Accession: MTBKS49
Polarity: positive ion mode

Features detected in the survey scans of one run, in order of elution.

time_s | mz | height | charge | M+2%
179 | 382.841 | 5.1e1 | - | -
180 | 485.120 | 1.4e2 | - | -
180 | 140.995 | 1.2e2 | - | -
180 | 147.933 | 5.3e1 | - | -
181 | 130.968 | 5.3e1 | - | -
181 | 178.993 | 4.5e1 | - | -
182 | 395.015 | 9.6e1 | - | -
182 | 142.989 | 5.5e1 | - | -
183 | 481.975 | 1.1e2 | - | -
183 | 398.026 | 6.5e1 | - | -
183 | 392.151 | 4.8e1 | - | -
183 | 146.064 | 3.9e1 | - | -
183 | 324.095 | 1.1e2 | - | -
183 | 180.051 | 9.7e1 | - | -
183 | 342.104 | 9.6e1 | - | -
183 | 475.983 | 9.1e1 | - | -
183 | 385.842 | 3.9e1 | - | -
183 | 474.977 | 3.7e1 | - | -
184 | 495.966 | 3.7e1 | - | -
184 | 281.054 | 3.5e1 | - | -
185 | 381.069 | 1.4e2 | - | -
185 | 138.980 | 1.1e2 | - | -
185 | 186.969 | 1.3e2 | - | -
188 | 389.004 | 1.2e2 | - | -
188 | 384.019 | 9.8e1 | - | -
188 | 139.988 | 9.7e1 | - | -
188 | 154.027 | 8.0e1 | - | -
188 | 427.043 | 5.2e1 | - | -
188 | 382.020 | 5.2e1 | - | -
188 | 386.013 | 4.9e1 | - | -
188 | 390.995 | 4.7e1 | - | -
188 | 626.056 | 4.5e1 | - | -
188 | 251.976 | 3.7e1 | - | -
188 | 425.045 | 1.2e2 | - | -
188 | 339.990 | 7.5e1 | - | -
188 | 324.107 | 3.8e1 | - | -
188 | 472.144 | 3.4e1 | - | -
189 | 485.155 | 5.6e1 | - | -
189 | 191.034 | 5.5e1 | - | -
189 | 413.143 | 8.3e1 | - | -
190 | 140.995 | 1.0e2 | - | -
190 | 100.962 | 3.5e1 | - | -
191 | 422.139 | 7.1e1 | - | -
191 | 380.844 | 3.5e1 | - | -
192 | 142.991 | 5.6e1 | - | -
194 | 178.993 | 4.7e1 | - | -
194 | 380.838 | 3.8e1 | - | -
194 | 133.976 | 5.1e1 | - | -
195 | 147.936 | 6.6e1 | - | -
196 | 140.997 | 8.7e1 | - | -
196 | 176.971 | 5.4e1 | - | -
196 | 297.082 | 4.3e1 | - | -
197 | 279.131 | 7.8e1 | - | -
197 | 182.962 | 5.7e1 | - | -
197 | 119.960 | 3.5e1 | - | -
198 | 383.840 | 3.5e1 | - | -
199 | 114.090 | 5.4e1 | - | -
199 | 470.076 | 4.9e1 | - | -
199 | 510.979 | 3.8e1 | - | -
199 | 202.126 | 1.5e2 | - | -
199 | 548.036 | 1.1e2 | - | -
199 | 422.022 | 9.1e1 | - | -
199 | 234.100 | 8.4e1 | - | -
199 | 467.071 | 5.6e1 | - | -
199 | 304.007 | 4.3e1 | - | -
199 | 352.088 | 3.5e1 | - | -
200 | 414.161 | 1.5e2 | 1 | -
200 | 546.016 | 6.5e1 | - | -
200 | 508.985 | 1.3e2 | - | -
200 | 502.989 | 1.2e2 | 1 | -
200 | 425.030 | 6.1e1 | - | -
200 | 306.007 | 3.5e1 | - | -
202 | 140.995 | 9.0e1 | - | -
203 | 186.982 | 6.2e1 | - | -
203 | 147.934 | 5.4e1 | - | -
204 | 186.970 | 1.4e2 | - | -
205 | 383.843 | 3.7e1 | - | -
206 | 177.056 | 5.3e1 | - | -
209 | 383.846 | 3.4e1 | - | -
210 | 757.227 | 5.5e1 | - | -
210 | 100.963 | 3.7e1 | - | -
211 | 154.968 | 9.3e1 | - | -
211 | 182.964 | 7.0e1 | - | -
211 | 147.940 | 7.9e1 | - | -
212 | 297.081 | 4.5e1 | - | -
212 | 130.968 | 5.4e1 | - | -
213 | 130.160 | 6.4e1 | - | -
213 | 178.991 | 5.5e1 | - | -
215 | 142.991 | 5.9e1 | - | -
217 | 138.980 | 1.1e2 | - | -
217 | 380.841 | 3.4e1 | - | -
217 | 178.994 | 4.4e1 | - | -
219 | 147.939 | 7.6e1 | - | -
220 | 186.969 | 1.2e2 | - | -
220 | 178.990 | 3.7e1 | - | -
221 | 422.142 | 1.2e2 | - | -
221 | 530.060 | 1.1e2 | 1 | 48
221 | 649.083 | 4.4e1 | - | -
221 | 794.131 | 4.2e1 | - | -
221 | 651.091 | 1.3e2 | 1 | -
